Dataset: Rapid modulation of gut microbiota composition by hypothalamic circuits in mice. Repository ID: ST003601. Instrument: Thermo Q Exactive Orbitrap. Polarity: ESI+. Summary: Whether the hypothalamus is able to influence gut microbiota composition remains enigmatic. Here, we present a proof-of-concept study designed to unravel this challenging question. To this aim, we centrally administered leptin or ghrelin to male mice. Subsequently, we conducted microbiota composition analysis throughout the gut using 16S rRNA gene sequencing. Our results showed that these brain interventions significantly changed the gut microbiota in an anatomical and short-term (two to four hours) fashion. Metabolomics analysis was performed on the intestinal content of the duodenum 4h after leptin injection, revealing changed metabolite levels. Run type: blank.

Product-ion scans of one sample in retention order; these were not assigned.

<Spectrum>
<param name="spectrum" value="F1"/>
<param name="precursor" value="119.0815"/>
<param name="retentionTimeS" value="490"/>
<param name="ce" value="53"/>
<MZ>60.5117 69.9764 91.4134 119.0818</MZ>
<RelativeIntensity>71 64 74 100</RelativeIntensity>
</Spectrum>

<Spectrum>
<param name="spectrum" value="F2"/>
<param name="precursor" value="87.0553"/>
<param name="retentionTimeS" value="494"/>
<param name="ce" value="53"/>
<MZ>70.0652 77.0613 87.0554</MZ>
<RelativeIntensity>3 2 100</RelativeIntensity>
</Spectrum>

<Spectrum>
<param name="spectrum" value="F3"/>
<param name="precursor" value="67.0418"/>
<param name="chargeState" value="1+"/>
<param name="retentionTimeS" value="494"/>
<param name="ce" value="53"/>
<MZ>57.3671 58.4425 64.8637 67.0419</MZ>
<RelativeIntensity>54 60 63 100</RelativeIntensity>
</Spectrum>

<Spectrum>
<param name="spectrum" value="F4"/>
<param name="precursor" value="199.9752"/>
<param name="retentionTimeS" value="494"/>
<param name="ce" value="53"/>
<MZ>51.1512 57.5720 94.3994 100.8023 170.3581 174.2625</MZ>
<RelativeIntensity>84 84 86 86 100 93</RelativeIntensity>
</Spectrum>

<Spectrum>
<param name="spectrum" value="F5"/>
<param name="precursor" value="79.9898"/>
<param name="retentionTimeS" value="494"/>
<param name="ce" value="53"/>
<MZ>53.0221 53.0592 55.7158 60.2764 70.9980</MZ>
<RelativeIntensity>82 100 86 89 92</RelativeIntensity>
</Spectrum>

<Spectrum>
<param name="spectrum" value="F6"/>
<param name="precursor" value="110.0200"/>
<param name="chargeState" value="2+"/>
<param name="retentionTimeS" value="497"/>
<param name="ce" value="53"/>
<MZ>62.6576 69.0448 72.9372 87.0042 89.7710 89.8192 98.5120 110.0199 113.9638 131.9745 137.4603 154.9900 170.1769 174.9727</MZ>
<RelativeIntensity>20 88 41 87 20 29 100 40 93 38 21 24 22 22</RelativeIntensity>
</Spectrum>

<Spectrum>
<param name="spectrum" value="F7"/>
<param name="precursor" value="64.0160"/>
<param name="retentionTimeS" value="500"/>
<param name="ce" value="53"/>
<MZ>51.7082 53.6850 62.1458 64.0183</MZ>
<RelativeIntensity>30 35 30 100</RelativeIntensity>
</Spectrum>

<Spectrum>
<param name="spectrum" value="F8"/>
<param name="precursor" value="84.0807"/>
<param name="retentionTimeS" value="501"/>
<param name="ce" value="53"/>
<MZ>57.0448 84.0808</MZ>
<RelativeIntensity>26 100</RelativeIntensity>
</Spectrum>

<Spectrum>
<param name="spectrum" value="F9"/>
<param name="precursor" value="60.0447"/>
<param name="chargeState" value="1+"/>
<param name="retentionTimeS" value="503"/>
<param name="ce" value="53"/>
<MZ>60.0447 60.0811</MZ>
<RelativeIntensity>53 100</RelativeIntensity>
</Spectrum>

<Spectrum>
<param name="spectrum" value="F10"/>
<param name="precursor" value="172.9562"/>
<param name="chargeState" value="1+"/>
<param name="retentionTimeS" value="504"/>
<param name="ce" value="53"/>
<MZ>65.9788 86.0964 90.9034 122.9442 127.9724 132.1019 154.8848 155.0815 169.2030</MZ>
<RelativeIntensity>48 100 77 49 51 82 57 56 58</RelativeIntensity>
</Spectrum>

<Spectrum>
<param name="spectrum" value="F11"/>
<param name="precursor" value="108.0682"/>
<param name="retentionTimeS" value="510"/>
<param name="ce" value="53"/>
<MZ>59.3198 76.6789 93.6481 95.0755</MZ>
<RelativeIntensity>82 100 99 89</RelativeIntensity>
</Spectrum>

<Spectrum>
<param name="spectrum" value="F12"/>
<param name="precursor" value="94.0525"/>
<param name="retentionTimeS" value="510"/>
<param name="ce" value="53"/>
<MZ>52.0186 57.0441 59.9887 92.0053</MZ>
<RelativeIntensity>100 27 25 80</RelativeIntensity>
</Spectrum>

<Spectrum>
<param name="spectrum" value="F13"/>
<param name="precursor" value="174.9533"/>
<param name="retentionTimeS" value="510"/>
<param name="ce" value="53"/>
<MZ>52.6916 53.5590 55.5933 56.0498 62.9291 67.9301</MZ>
<RelativeIntensity>56 70 54 53 100 62</RelativeIntensity>
</Spectrum>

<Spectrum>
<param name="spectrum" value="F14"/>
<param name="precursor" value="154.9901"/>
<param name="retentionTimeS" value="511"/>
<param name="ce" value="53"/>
<MZ>51.9474 70.0658 72.9373 95.0603 114.0915 137.0714</MZ>
<RelativeIntensity>33 39 54 79 100 57</RelativeIntensity>
</Spectrum>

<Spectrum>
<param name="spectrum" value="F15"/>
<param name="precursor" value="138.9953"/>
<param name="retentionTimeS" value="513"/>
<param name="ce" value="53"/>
<MZ>56.9428 57.0452 83.0604 94.8674 98.0599 98.0711 109.0758 121.0404</MZ>
<RelativeIntensity>48 52 59 49 57 100 50 74</RelativeIntensity>
</Spectrum>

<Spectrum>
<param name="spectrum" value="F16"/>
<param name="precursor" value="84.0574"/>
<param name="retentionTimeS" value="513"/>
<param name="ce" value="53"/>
<MZ>56.0498 84.0557</MZ>
<RelativeIntensity>26 100</RelativeIntensity>
</Spectrum>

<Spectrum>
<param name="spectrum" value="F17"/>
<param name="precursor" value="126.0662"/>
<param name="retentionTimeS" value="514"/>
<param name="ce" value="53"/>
<MZ>56.0497 73.0615 81.0447 85.0397 85.0761 92.0034 126.0662</MZ>
<RelativeIntensity>19 20 25 39 22 21 100</RelativeIntensity>
</Spectrum>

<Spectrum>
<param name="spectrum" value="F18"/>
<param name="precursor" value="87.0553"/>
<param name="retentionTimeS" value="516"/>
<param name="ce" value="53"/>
<MZ>50.7524 52.8261 60.0868 73.5441 80.2905 80.3622 87.0554</MZ>
<RelativeIntensity>2 2 2 3 2 2 100</RelativeIntensity>
</Spectrum>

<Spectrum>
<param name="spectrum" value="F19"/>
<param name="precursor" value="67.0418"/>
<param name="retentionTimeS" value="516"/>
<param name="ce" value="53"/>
<MZ>53.8559 63.3459</MZ>
<RelativeIntensity>81 100</RelativeIntensity>
</Spectrum>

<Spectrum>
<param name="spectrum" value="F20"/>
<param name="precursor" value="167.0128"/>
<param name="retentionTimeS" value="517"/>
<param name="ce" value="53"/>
<MZ>56.9656 84.9598 91.9993 92.0048</MZ>
<RelativeIntensity>49 50 100 99</RelativeIntensity>
</Spectrum>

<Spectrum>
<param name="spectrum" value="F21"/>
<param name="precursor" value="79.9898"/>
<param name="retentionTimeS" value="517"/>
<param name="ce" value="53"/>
<MZ>52.0188 53.0220 59.3084 61.8500 66.6340 67.0529</MZ>
<RelativeIntensity>100 93 88 77 95 85</RelativeIntensity>
</Spectrum>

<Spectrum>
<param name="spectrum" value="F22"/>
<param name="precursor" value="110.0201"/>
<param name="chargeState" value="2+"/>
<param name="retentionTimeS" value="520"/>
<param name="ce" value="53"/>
<MZ>56.1770 62.8460 69.0449 87.0042 88.5595 98.5121 107.7046 113.9639 131.9743</MZ>
<RelativeIntensity>10 11 100 54 13 38 13 37 21</RelativeIntensity>
</Spectrum>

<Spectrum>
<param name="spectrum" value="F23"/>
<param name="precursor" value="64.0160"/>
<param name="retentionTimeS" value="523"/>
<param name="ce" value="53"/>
<MZ>53.3595 54.4503 54.7507 54.9693 57.2361 57.4305 57.5789 57.7487 58.0425 61.9416 62.0631 62.3076 62.4429 64.0181</MZ>
<RelativeIntensity>73 73 76 73 76 73 76 79 78 77 85 74 90 100</RelativeIntensity>
</Spectrum>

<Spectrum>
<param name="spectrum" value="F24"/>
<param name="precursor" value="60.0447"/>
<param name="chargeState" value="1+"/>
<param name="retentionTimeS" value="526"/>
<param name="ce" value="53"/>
<MZ>55.8950 60.0447</MZ>
<RelativeIntensity>1 100</RelativeIntensity>
</Spectrum>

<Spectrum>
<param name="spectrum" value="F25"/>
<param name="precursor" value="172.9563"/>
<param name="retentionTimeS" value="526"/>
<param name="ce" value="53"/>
<MZ>53.9323 57.0760 60.0446 80.0594 81.0241 86.0963 90.9032 92.0023 96.0373 132.1022</MZ>
<RelativeIntensity>36 37 43 41 40 100 66 42 39 48</RelativeIntensity>
</Spectrum>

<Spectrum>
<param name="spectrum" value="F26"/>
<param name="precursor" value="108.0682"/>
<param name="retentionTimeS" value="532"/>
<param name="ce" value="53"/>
<MZ>62.6663 70.5585 81.0445</MZ>
<RelativeIntensity>98 98 100</RelativeIntensity>
</Spectrum>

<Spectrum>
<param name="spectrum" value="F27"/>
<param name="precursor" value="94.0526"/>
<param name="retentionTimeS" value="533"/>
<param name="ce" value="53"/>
<MZ>52.0186 63.9720 94.0526</MZ>
<RelativeIntensity>100 35 83</RelativeIntensity>
</Spectrum>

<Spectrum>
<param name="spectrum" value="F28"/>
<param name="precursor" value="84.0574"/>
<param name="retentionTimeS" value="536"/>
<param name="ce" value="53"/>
<MZ>56.0497 84.0555</MZ>
<RelativeIntensity>19 100</RelativeIntensity>
</Spectrum>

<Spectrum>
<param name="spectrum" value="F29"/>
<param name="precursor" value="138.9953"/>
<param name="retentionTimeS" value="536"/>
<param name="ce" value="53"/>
<MZ>56.0499 93.0450 98.0599 98.0711 121.0399 136.1337</MZ>
<RelativeIntensity>37 45 75 35 100 36</RelativeIntensity>
</Spectrum>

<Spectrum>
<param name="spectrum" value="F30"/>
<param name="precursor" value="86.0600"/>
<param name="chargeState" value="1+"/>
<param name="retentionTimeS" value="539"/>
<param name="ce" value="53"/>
<MZ>59.0609</MZ>
<RelativeIntensity>100</RelativeIntensity>
</Spectrum>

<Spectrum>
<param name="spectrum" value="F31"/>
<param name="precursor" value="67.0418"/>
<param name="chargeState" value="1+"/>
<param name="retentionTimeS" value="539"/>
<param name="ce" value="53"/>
<MZ>66.0340 67.0293</MZ>
<RelativeIntensity>72 100</RelativeIntensity>
</Spectrum>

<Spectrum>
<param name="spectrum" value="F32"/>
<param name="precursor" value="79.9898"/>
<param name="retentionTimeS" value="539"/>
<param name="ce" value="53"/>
<MZ>51.6507 77.8234</MZ>
<RelativeIntensity>62 100</RelativeIntensity>
</Spectrum>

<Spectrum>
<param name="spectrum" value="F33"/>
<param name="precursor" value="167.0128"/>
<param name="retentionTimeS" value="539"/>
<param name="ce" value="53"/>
<MZ>84.9599 126.0664</MZ>
<RelativeIntensity>100 83</RelativeIntensity>
</Spectrum>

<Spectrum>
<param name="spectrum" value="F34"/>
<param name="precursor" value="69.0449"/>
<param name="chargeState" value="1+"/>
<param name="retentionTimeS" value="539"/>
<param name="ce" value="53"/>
<MZ>68.0335 69.0449</MZ>
<RelativeIntensity>1 100</RelativeIntensity>
</Spectrum>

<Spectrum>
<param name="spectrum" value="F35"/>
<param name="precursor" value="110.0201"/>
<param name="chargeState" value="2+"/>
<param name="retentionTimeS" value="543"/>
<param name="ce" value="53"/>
<MZ>61.4687 65.7097 69.0450 87.0042 92.0675 93.0449 98.5123 101.1095 131.9741 137.2077 182.3717 190.0497 198.9282</MZ>
<RelativeIntensity>13 11 100 28 12 13 25 14 15 16 12 16 15</RelativeIntensity>
</Spectrum>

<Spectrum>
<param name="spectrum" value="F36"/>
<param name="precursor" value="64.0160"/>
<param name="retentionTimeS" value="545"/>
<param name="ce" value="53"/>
<MZ>54.1074 64.0185</MZ>
<RelativeIntensity>41 100</RelativeIntensity>
</Spectrum>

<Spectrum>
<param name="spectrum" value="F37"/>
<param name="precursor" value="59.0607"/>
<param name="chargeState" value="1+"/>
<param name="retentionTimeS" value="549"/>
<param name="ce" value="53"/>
<MZ>56.1600</MZ>
<RelativeIntensity>100</RelativeIntensity>
</Spectrum>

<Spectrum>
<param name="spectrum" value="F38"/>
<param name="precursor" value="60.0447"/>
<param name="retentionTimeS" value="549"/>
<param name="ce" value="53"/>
<MZ>60.0578 60.0641 60.0811</MZ>
<RelativeIntensity>33 100 13</RelativeIntensity>
</Spectrum>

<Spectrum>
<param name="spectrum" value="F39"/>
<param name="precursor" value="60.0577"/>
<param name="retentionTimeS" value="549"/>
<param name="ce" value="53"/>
<MZ>60.0578 60.0641 60.0811</MZ>
<RelativeIntensity>34 100 13</RelativeIntensity>
</Spectrum>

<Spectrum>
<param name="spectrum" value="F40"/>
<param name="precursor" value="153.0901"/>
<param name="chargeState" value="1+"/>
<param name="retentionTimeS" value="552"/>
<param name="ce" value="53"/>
<MZ>59.0607 64.7794 77.6620 80.8386 88.8563 111.1390 122.0734 135.3002 140.2238</MZ>
<RelativeIntensity>100 6 7 6 6 6 6 6 6</RelativeIntensity>
</Spectrum>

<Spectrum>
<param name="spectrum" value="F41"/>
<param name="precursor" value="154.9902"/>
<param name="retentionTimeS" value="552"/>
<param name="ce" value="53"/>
<MZ>54.7209 56.0503 59.0608 61.3944 149.5620 151.4895</MZ>
<RelativeIntensity>26 28 100 25 30 28</RelativeIntensity>
</Spectrum>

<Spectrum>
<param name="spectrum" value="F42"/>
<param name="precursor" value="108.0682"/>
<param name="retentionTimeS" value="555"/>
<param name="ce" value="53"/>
<MZ>78.0043 86.0457</MZ>
<RelativeIntensity>100 96</RelativeIntensity>
</Spectrum>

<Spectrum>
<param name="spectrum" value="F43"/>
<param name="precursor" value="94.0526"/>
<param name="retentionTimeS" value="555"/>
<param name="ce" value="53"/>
<MZ>60.1866 76.9018 87.3675 92.0002</MZ>
<RelativeIntensity>82 100 83 93</RelativeIntensity>
</Spectrum>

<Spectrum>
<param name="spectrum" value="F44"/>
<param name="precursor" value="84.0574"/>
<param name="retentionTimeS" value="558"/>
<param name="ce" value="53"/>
<MZ>56.0502 73.9781 79.0939 84.0560</MZ>
<RelativeIntensity>31 22 24 100</RelativeIntensity>
</Spectrum>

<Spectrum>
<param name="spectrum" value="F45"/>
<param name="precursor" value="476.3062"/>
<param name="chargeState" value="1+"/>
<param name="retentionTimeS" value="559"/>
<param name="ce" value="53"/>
<MZ>89.0599 97.9827 215.7790 457.1946 459.2774 476.3077</MZ>
<RelativeIntensity>43 11 12 14 61 100</RelativeIntensity>
</Spectrum>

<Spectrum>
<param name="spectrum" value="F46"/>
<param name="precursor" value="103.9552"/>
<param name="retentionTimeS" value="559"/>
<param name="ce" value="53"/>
<MZ>58.0655 60.0810 62.0602 86.0600 86.0964 87.0441</MZ>
<RelativeIntensity>100 80 42 56 37 29</RelativeIntensity>
</Spectrum>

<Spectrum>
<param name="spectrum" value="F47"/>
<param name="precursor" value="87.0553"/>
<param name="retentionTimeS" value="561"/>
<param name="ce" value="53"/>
<MZ>50.1288 51.4414 57.5003 87.0554</MZ>
<RelativeIntensity>2 2 1 100</RelativeIntensity>
</Spectrum>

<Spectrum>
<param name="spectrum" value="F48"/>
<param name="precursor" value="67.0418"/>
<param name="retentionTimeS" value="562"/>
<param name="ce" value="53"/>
<MZ>65.0071</MZ>
<RelativeIntensity>100</RelativeIntensity>
</Spectrum>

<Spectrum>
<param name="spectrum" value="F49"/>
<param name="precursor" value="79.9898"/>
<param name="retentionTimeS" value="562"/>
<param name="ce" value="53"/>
<MZ>52.0186 53.0027 53.6804 56.2982 58.7540 60.9478 65.3025 75.3795</MZ>
<RelativeIntensity>95 86 73 80 98 90 81 100</RelativeIntensity>
</Spectrum>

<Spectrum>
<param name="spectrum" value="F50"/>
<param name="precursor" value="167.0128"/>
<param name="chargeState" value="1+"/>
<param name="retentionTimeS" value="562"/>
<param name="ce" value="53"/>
<MZ>84.9603 92.0046 126.0669 136.9662</MZ>
<RelativeIntensity>62 71 100 58</RelativeIntensity>
</Spectrum>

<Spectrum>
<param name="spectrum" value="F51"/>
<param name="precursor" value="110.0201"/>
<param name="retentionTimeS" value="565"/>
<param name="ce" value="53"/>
<MZ>69.0450 83.9729 87.0039</MZ>
<RelativeIntensity>100 17 30</RelativeIntensity>
</Spectrum>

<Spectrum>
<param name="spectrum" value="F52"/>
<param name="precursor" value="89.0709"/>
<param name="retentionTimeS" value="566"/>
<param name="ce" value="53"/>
<MZ>58.0528 72.0445 85.1167 89.0710</MZ>
<RelativeIntensity>21 100 18 89</RelativeIntensity>
</Spectrum>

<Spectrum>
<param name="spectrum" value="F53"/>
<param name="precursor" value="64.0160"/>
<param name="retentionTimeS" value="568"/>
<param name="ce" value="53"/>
<MZ>51.6549 64.0184</MZ>
<RelativeIntensity>28 100</RelativeIntensity>
</Spectrum>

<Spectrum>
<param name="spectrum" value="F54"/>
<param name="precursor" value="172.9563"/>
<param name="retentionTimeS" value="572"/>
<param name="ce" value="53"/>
<MZ>62.9079 86.0602 90.9034 155.0809</MZ>
<RelativeIntensity>38 59 100 48</RelativeIntensity>
</Spectrum>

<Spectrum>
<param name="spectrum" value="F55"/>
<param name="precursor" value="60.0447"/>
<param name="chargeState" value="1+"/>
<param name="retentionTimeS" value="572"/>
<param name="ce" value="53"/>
<MZ>60.0447 60.0556 60.0811</MZ>
<RelativeIntensity>42 6 100</RelativeIntensity>
</Spectrum>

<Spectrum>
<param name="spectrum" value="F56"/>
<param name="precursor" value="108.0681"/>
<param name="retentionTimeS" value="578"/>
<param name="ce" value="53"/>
<MZ>69.9590 81.0449 85.1180</MZ>
<RelativeIntensity>96 100 92</RelativeIntensity>
</Spectrum>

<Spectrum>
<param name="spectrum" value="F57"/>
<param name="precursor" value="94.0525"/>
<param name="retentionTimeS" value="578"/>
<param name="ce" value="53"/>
<MZ>52.0185 52.6800 58.8841 68.3349</MZ>
<RelativeIntensity>100 44 39 44</RelativeIntensity>
</Spectrum>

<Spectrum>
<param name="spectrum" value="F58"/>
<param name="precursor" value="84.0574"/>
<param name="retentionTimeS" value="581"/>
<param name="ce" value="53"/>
<MZ>56.0497 84.0557</MZ>
<RelativeIntensity>32 100</RelativeIntensity>
</Spectrum>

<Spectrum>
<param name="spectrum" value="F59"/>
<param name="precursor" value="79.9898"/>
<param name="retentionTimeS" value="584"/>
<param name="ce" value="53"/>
<MZ>77.6948</MZ>
<RelativeIntensity>100</RelativeIntensity>
</Spectrum>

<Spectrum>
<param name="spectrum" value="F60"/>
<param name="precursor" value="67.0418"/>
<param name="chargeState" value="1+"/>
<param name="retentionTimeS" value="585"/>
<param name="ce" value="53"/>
<MZ>51.3823 52.2843 53.2595 53.5236 57.1927</MZ>
<RelativeIntensity>78 100 82 96 92</RelativeIntensity>
</Spectrum>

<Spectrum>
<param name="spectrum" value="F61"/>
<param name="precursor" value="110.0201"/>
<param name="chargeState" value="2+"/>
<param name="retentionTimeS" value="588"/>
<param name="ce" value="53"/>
<MZ>61.7431 69.0449 69.1682 82.7999 87.0040 98.5120 118.7803 171.1574 200.7306</MZ>
<RelativeIntensity>16 100 17 21 33 41 21 22 18</RelativeIntensity>
</Spectrum>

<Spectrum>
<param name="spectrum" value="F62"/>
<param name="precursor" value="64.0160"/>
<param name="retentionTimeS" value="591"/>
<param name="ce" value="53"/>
<MZ>52.5016 61.5212 64.0185</MZ>
<RelativeIntensity>42 42 100</RelativeIntensity>
</Spectrum>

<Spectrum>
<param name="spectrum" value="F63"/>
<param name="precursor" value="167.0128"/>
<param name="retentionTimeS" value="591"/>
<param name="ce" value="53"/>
<MZ>55.9831 84.9597 91.9997 92.0056 123.8518 139.8465</MZ>
<RelativeIntensity>39 63 78 100 41 42</RelativeIntensity>
</Spectrum>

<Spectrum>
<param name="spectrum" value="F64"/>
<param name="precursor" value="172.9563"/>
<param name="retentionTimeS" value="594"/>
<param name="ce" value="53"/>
<MZ>56.8899 90.9034 132.1023</MZ>
<RelativeIntensity>74 100 84</RelativeIntensity>
</Spectrum>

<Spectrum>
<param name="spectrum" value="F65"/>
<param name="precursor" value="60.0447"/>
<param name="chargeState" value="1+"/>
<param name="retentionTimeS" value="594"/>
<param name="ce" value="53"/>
<MZ>60.0447 60.0811</MZ>
<RelativeIntensity>37 100</RelativeIntensity>
</Spectrum>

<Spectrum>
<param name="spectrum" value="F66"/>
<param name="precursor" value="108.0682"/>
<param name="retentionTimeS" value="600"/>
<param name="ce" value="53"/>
<MZ>55.8105 58.7838 59.4165 61.1268 61.5255 71.1166</MZ>
<RelativeIntensity>100 90 97 95 88 93</RelativeIntensity>
</Spectrum>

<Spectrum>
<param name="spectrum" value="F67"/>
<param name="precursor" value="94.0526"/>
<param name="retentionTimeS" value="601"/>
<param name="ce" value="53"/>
<MZ>52.0185 54.9969 71.2838 79.2108 85.8377 89.7009</MZ>
<RelativeIntensity>100 43 42 43 46 50</RelativeIntensity>
</Spectrum>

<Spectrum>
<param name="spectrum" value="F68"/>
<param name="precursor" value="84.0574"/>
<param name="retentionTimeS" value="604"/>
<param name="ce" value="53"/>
<MZ>59.0811 84.0557</MZ>
<RelativeIntensity>28 100</RelativeIntensity>
</Spectrum>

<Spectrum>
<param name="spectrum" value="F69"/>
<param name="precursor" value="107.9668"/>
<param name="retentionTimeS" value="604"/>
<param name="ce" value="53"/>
<MZ>67.0919 81.0452 85.0467 96.0584</MZ>
<RelativeIntensity>90 92 100 88</RelativeIntensity>
</Spectrum>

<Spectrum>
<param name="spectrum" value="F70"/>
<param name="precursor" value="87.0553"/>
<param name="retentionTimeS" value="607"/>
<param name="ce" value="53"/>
<MZ>58.0838 58.6439 64.9816 65.1631 71.5086 87.0554</MZ>
<RelativeIntensity>2 2 2 2 2 100</RelativeIntensity>
</Spectrum>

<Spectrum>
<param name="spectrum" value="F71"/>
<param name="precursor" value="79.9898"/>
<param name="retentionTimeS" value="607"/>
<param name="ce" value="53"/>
<MZ>67.9231 73.3891 74.0090</MZ>
<RelativeIntensity>94 100 91</RelativeIntensity>
</Spectrum>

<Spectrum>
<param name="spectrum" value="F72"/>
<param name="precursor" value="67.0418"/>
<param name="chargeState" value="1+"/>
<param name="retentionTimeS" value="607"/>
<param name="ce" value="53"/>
<MZ>52.4049 53.0226 61.8791</MZ>
<RelativeIntensity>100 94 98</RelativeIntensity>
</Spectrum>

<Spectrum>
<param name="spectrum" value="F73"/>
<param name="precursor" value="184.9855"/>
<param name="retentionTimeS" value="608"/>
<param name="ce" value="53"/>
<MZ>78.4987 82.4964 84.0913 88.0745 167.0918</MZ>
<RelativeIntensity>85 94 83 100 95</RelativeIntensity>
</Spectrum>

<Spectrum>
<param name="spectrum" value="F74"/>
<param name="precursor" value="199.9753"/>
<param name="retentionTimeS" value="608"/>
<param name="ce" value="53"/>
<MZ>50.3175 68.5918 71.9297 92.0023 109.4384 159.9461</MZ>
<RelativeIntensity>53 55 57 100 56 62</RelativeIntensity>
</Spectrum>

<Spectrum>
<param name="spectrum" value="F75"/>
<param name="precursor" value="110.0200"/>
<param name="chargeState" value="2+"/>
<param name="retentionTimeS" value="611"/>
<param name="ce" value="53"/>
<MZ>69.0417 69.0448 87.0043 98.5123 101.2578 104.7298 116.5427 152.7131 202.3849 210.2902</MZ>
<RelativeIntensity>19 100 30 23 22 18 22 20 23 20</RelativeIntensity>
</Spectrum>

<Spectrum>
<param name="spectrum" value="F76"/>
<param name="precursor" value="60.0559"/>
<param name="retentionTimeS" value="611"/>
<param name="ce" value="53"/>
<MZ>60.0560 60.0811</MZ>
<RelativeIntensity>100 24</RelativeIntensity>
</Spectrum>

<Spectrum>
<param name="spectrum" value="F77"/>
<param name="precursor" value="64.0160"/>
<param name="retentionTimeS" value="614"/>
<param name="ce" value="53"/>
<MZ>53.9043 64.0184</MZ>
<RelativeIntensity>44 100</RelativeIntensity>
</Spectrum>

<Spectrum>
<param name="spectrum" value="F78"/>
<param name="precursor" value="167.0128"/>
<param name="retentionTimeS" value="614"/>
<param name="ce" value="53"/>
<MZ>50.2937 52.5575 59.1287 92.0016 115.8093 118.9689 131.9870</MZ>
<RelativeIntensity>59 62 66 100 76 61 73</RelativeIntensity>
</Spectrum>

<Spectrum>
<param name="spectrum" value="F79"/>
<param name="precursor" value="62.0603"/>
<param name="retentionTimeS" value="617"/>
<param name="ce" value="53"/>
<MZ>52.1640 57.1029 59.8114 60.0069 62.0602</MZ>
<RelativeIntensity>12 11 12 10 100</RelativeIntensity>
</Spectrum>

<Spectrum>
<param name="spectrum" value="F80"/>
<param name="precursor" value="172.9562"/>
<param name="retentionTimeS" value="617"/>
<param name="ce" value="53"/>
<MZ>54.4279 56.7615 57.1562 59.2612 68.2765 85.9837 142.4457 144.0162</MZ>
<RelativeIntensity>100 100 97 76 88 96 88 92</RelativeIntensity>
</Spectrum>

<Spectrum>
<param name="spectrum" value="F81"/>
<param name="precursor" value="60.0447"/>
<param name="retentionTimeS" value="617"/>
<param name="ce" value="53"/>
<MZ>60.0560 60.0811</MZ>
<RelativeIntensity>100 59</RelativeIntensity>
</Spectrum>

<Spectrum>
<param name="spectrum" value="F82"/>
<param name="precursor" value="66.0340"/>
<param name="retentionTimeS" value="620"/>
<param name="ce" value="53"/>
<MZ>51.3943 57.0649 57.3929 57.7248 60.3208 66.0340</MZ>
<RelativeIntensity>3 3 3 2 3 100</RelativeIntensity>
</Spectrum>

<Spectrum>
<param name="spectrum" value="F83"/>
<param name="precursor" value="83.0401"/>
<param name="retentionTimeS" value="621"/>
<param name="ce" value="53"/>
<MZ>56.4021 74.4249</MZ>
<RelativeIntensity>90 100</RelativeIntensity>
</Spectrum>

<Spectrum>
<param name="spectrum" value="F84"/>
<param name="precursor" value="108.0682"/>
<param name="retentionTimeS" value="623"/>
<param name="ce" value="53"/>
<MZ>87.9937</MZ>
<RelativeIntensity>100</RelativeIntensity>
</Spectrum>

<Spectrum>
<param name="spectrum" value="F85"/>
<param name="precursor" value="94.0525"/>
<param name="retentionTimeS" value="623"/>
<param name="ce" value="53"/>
<MZ>52.0187 52.5789 68.4492 94.0529</MZ>
<RelativeIntensity>100 43 51 61</RelativeIntensity>
</Spectrum>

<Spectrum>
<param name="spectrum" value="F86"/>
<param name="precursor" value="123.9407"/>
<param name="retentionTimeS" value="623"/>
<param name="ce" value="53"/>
<MZ>82.9445 83.0602 92.0023</MZ>
<RelativeIntensity>22 43 100</RelativeIntensity>
</Spectrum>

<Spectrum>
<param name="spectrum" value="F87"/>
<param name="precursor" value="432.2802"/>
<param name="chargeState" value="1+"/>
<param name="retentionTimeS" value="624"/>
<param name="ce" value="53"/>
<MZ>89.0598 92.0034 235.1506 415.2553 432.2793</MZ>
<RelativeIntensity>49 32 21 100 83</RelativeIntensity>
</Spectrum>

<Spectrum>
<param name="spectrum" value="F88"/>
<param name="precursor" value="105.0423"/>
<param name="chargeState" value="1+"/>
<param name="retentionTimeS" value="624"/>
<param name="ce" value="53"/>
<MZ>54.0453 70.0651 88.0757 92.0041</MZ>
<RelativeIntensity>21 44 100 32</RelativeIntensity>
</Spectrum>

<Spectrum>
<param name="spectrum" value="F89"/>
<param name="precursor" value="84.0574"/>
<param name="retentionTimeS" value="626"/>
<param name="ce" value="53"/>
<MZ>69.9308 84.0559</MZ>
<RelativeIntensity>26 100</RelativeIntensity>
</Spectrum>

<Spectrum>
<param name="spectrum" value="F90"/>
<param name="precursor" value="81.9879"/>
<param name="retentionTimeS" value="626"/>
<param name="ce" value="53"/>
<MZ>53.9979 54.0341 55.0375</MZ>
<RelativeIntensity>24 38 100</RelativeIntensity>
</Spectrum>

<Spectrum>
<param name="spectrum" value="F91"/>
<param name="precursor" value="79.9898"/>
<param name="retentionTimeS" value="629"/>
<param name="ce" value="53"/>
<MZ>52.0185 52.2111 53.1567 71.3033</MZ>
<RelativeIntensity>100 80 82 85</RelativeIntensity>
</Spectrum>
